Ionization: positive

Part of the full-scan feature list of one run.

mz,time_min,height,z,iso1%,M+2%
217.104,5.90,3.3e3,-,-,-
279.647,5.91,2.0e4,2,30,-
542.319,5.91,7.9e3,1,30,-
604.292,5.91,3.6e3,1,39,-
168.023,5.91,3.9e3,-,-,-
544.338,5.92,2.0e4,1,27,5
291.196,5.93,9.9e3,-,-,-
291.646,5.93,6.3e3,2,37,-
442.350,5.93,1.3e4,1,25,-
282.907,5.93,3.9e3,-,-,-
125.083,5.94,4.1e3,-,-,-
260.638,5.95,5.0e3,-,-,-
482.322,5.96,2.4e4,1,26,-
218.151,5.96,4.1e3,-,-,-
255.945,5.96,1.1e4,-,-,-
73.531,5.97,4.4e3,-,-,-
503.187,5.97,3.5e3,-,-,-
521.198,5.97,3.1e3,-,-,-
570.277,5.97,3.8e3,1,34,-
303.648,5.98,9.1e3,2,36,-
167.547,5.99,3.7e3,-,-,-
302.214,5.99,3.1e3,-,-,-
500.272,5.99,1.8e4,-,-,-
516.242,5.99,1.4e4,1,23,-
337.272,5.99,1.1e4,1,20,-
270.622,5.99,8.0e3,-,-,-
524.274,5.99,7.8e3,-,-,-
546.279,5.99,4.8e3,-,-,-
478.514,5.99,4.7e3,-,-,-
484.284,5.99,3.9e3,-,-,-
590.316,5.99,3.7e3,1,38,-
258.623,6.00,1.7e4,2,29,-
603.291,6.00,9.7e3,-,-,-
479.185,6.00,9.6e3,-,-,-
497.197,6.00,9.6e3,1,24,-
460.281,6.00,8.7e3,1,26,-
455.184,6.00,6.5e3,-,-,-
540.239,6.00,5.5e3,-,-,-
457.398,6.01,9.9e3,1,25,-
659.247,6.01,6.7e3,1,32,-
643.280,6.01,6.0e3,-,-,-
241.978,6.01,1.2e4,-,-,-
318.877,6.01,9.2e3,-,-,-
231.907,6.01,8.6e3,-,-,-
319.195,6.01,7.9e3,-,-,-
100.110,6.01,5.0e3,-,-,-
273.954,6.01,3.9e3,-,-,-
77.038,6.01,3.2e3,-,-,-
566.320,6.02,2.3e4,1,21,-
271.660,6.02,1.6e4,2,44,-
330.126,6.02,1.0e4,-,-,-
628.291,6.02,7.1e3,1,31,-
483.243,6.02,5.7e3,-,-,-
627.295,6.02,4.5e3,-,-,-
588.311,6.02,4.4e3,1,35,-
330.624,6.02,4.0e3,-,-,-
437.371,6.02,3.6e3,-,-,-
518.290,6.02,3.3e3,2,55,-
321.623,6.02,1.7e4,2,34,-
621.284,6.02,1.1e4,-,-,-
520.752,6.02,8.7e3,-,-,-
313.634,6.02,6.7e3,2,43,-
558.294,6.02,6.6e3,1,28,-
333.622,6.02,4.5e3,-,-,-
283.657,6.02,4.2e3,-,-,-
551.311,6.02,4.2e3,2,55,-
539.311,6.03,6.8e3,2,66,-
327.076,6.03,5.1e3,1,19,-
436.282,6.04,8.0e3,-,-,-
236.999,6.04,4.7e3,-,-,-
472.340,6.05,8.0e3,1,32,-
468.372,6.06,3.5e3,-,-,-
282.903,6.06,3.9e3,-,-,-
313.233,6.06,3.6e3,-,-,-
289.153,6.07,3.4e3,-,-,-
218.151,6.08,3.9e3,-,-,-
272.933,6.09,7.8e3,-,-,-
330.336,6.09,1.4e4,1,23,-
147.035,6.09,4.2e3,-,-,-
386.326,6.10,9.9e3,1,26,-
255.942,6.11,1.1e4,-,-,-
466.293,6.11,5.4e3,1,24,-
217.104,6.11,3.8e3,-,-,-
235.169,6.12,1.6e4,-,-,-
424.553,6.12,1.2e4,-,-,-
126.989,6.12,4.5e3,-,-,-
217.101,6.12,3.6e3,-,-,-
704.570,6.12,3.3e3,-,-,-
790.555,6.13,3.4e3,-,-,-
528.308,6.13,8.0e3,1,29,29
273.650,6.13,4.5e3,-,-,-
508.340,6.14,1.5e4,1,26,-
273.646,6.14,4.7e3,2,32,-
218.151,6.14,4.2e3,-,-,-
376.330,6.14,3.5e3,-,-,-
454.291,6.14,2.3e4,1,20,-
370.353,6.14,7.0e3,-,-,-
313.273,6.15,1.7e4,1,20,-
452.275,6.15,6.5e3,-,-,-
246.623,6.15,5.5e3,-,-,-
